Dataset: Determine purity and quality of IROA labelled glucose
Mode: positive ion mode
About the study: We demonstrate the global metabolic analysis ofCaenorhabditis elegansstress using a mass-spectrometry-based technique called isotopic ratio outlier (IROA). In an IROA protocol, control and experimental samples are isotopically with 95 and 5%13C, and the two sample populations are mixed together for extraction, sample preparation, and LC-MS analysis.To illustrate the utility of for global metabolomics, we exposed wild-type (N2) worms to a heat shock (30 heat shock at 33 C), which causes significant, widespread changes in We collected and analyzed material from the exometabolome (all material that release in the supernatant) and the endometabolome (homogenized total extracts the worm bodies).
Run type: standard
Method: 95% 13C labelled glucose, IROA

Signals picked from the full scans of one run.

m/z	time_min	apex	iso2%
306.088	1.01	6.0e6	-
298.103	1.01	5.7e6	-
164.093	1.01	5.1e6	-
165.097	1.02	1.7e7	-
346.132	1.03	1.2e7	-
236.149	1.03	7.5e6	-
345.128	1.03	6.4e6	-
300.148	1.03	2.5e6	-
289.599	1.04	4.1e6	-
102.046	1.04	1.2e8	-
89.042	1.05	1.3e8	-
191.062	1.05	5.0e7	-
118.087	1.05	1.8e7	-
190.059	1.05	1.3e7	-
205.045	1.05	6.7e6	-
290.101	1.05	5.4e6	-
281.095	1.05	2.5e6	-
269.134	1.06	3.0e7	-
268.131	1.06	1.5e7	-
204.544	1.06	3.9e6	-
267.127	1.06	3.9e6	-
305.612	1.06	2.8e6	-
196.557	1.06	2.7e6	-
314.100	1.06	5.4e6	-
188.054	1.06	4.2e6	-
196.040	1.06	4.0e6	-
141.522	1.06	3.4e6	-
153.030	1.06	3.0e6	-
223.088	1.07	1.7e7	-
218.133	1.07	5.4e6	-
306.114	1.07	4.6e6	-
313.598	1.08	3.6e6	-
246.164	1.08	3.4e6	-
197.059	1.09	5.1e6	-
211.129	1.09	2.7e6	-
284.104	1.10	4.5e6	-
133.536	1.10	3.0e6	-
298.132	1.10	2.6e6	-
359.135	1.11	1.3e7	-
358.132	1.11	6.8e6	-
